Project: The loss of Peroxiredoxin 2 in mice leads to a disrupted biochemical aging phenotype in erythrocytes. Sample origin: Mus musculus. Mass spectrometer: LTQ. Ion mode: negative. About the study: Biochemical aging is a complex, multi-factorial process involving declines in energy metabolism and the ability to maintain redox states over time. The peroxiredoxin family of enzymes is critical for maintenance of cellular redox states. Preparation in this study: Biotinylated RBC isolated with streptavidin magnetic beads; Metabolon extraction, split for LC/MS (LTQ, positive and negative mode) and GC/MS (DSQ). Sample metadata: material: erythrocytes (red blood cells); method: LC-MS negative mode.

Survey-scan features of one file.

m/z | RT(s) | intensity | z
120.3 | 37 | 3.2e3 | -
228.2 | 37 | 3.0e3 | -
404.2 | 37 | 2.9e3 | -
623.8 | 37 | 2.4e3 | -
442.2 | 37 | 2.3e3 | 1
548.9 | 37 | 2.2e3 | -
582.7 | 37 | 1.9e3 | -
782.7 | 37 | 1.7e3 | -
539.0 | 37 | 1.7e3 | -
507.3 | 37 | 1.4e3 | -
499.8 | 37 | 1.2e3 | -
634.0 | 37 | 1.1e3 | 1
130.0 | 37 | 1.4e4 | -
480.6 | 37 | 9.3e3 | -
484.7 | 37 | 4.3e3 | -
237.0 | 37 | 3.6e3 | -
402.7 | 37 | 3.3e3 | -
549.7 | 37 | 3.0e3 | 1
692.6 | 37 | 2.4e3 | -
718.6 | 37 | 2.4e3 | 1
431.9 | 37 | 2.1e3 | -
529.7 | 37 | 1.6e3 | -
498.7 | 37 | 1.6e3 | -
748.6 | 37 | 1.5e3 | -
531.7 | 37 | 3.3e3 | -
620.6 | 37 | 1.9e3 | -
417.0 | 37 | 1.9e3 | -
642.6 | 37 | 1.4e3 | -
780.8 | 38 | 4.0e3 | -
376.9 | 38 | 3.0e3 | -
272.2 | 38 | 2.7e3 | -
575.7 | 38 | 1.6e3 | -
632.6 | 38 | 1.3e3 | -
341.6 | 38 | 1.0e4 | -
807.4 | 38 | 6.7e3 | -
238.1 | 38 | 6.7e3 | -
258.0 | 38 | 5.2e3 | -
306.9 | 38 | 3.8e3 | -
369.6 | 38 | 3.1e3 | -
640.5 | 38 | 2.9e3 | -
646.0 | 38 | 1.6e3 | -
596.7 | 38 | 1.6e3 | -
165.1 | 39 | 1.2e4 | -
100.1 | 39 | 1.2e4 | -
294.8 | 39 | 1.1e4 | 1
148.1 | 39 | 1.1e4 | -
176.1 | 39 | 9.1e3 | -
359.8 | 39 | 7.1e3 | -
243.2 | 39 | 4.7e3 | -
247.1 | 39 | 4.4e3 | -
114.1 | 39 | 4.1e3 | -
202.0 | 39 | 3.4e3 | -
224.3 | 39 | 3.3e3 | -
323.1 | 39 | 2.4e3 | -
647.8 | 39 | 1.9e3 | -
627.3 | 39 | 1.6e3 | -
140.3 | 39 | 1.4e4 | -
131.1 | 39 | 7.4e3 | -
351.0 | 39 | 3.1e3 | -
377.9 | 39 | 3.0e3 | -
180.2 | 39 | 2.9e3 | -
435.8 | 39 | 1.3e4 | -
248.3 | 39 | 1.0e4 | -
178.1 | 39 | 5.4e3 | -
405.1 | 39 | 4.7e3 | -
128.2 | 39 | 2.8e3 | -
204.1 | 40 | 1.1e4 | -
190.1 | 40 | 7.5e3 | -
296.8 | 40 | 4.6e3 | -
226.9 | 40 | 1.3e4 | -
694.2 | 41 | 1.4e4 | -
310.8 | 41 | 1.4e4 | -
593.5 | 41 | 1.4e4 | -
529.6 | 41 | 1.4e4 | -
498.4 | 41 | 1.3e4 | -
704.4 | 41 | 1.3e4 | -
425.7 | 41 | 1.3e4 | -
342.6 | 41 | 1.2e4 | -
463.4 | 41 | 1.2e4 | -
688.4 | 41 | 1.2e4 | -
722.3 | 41 | 1.2e4 | -
352.8 | 41 | 1.1e4 | -
378.6 | 41 | 1.0e4 | -
417.9 | 41 | 1.0e4 | -
803.7 | 41 | 8.6e3 | -
440.8 | 41 | 1.4e4 | -
416.9 | 41 | 1.4e4 | -
431.6 | 41 | 1.4e4 | -
426.6 | 41 | 1.4e4 | -
702.5 | 41 | 1.4e4 | -
422.8 | 41 | 1.4e4 | -
597.7 | 41 | 1.3e4 | -
793.5 | 41 | 1.3e4 | -
714.3 | 41 | 1.3e4 | -
561.6 | 41 | 1.3e4 | -
523.7 | 41 | 1.2e4 | -
400.8 | 41 | 1.1e4 | -
438.8 | 41 | 1.1e4 | -
848.8 | 41 | 1.1e4 | -
683.7 | 41 | 1.1e4 | -
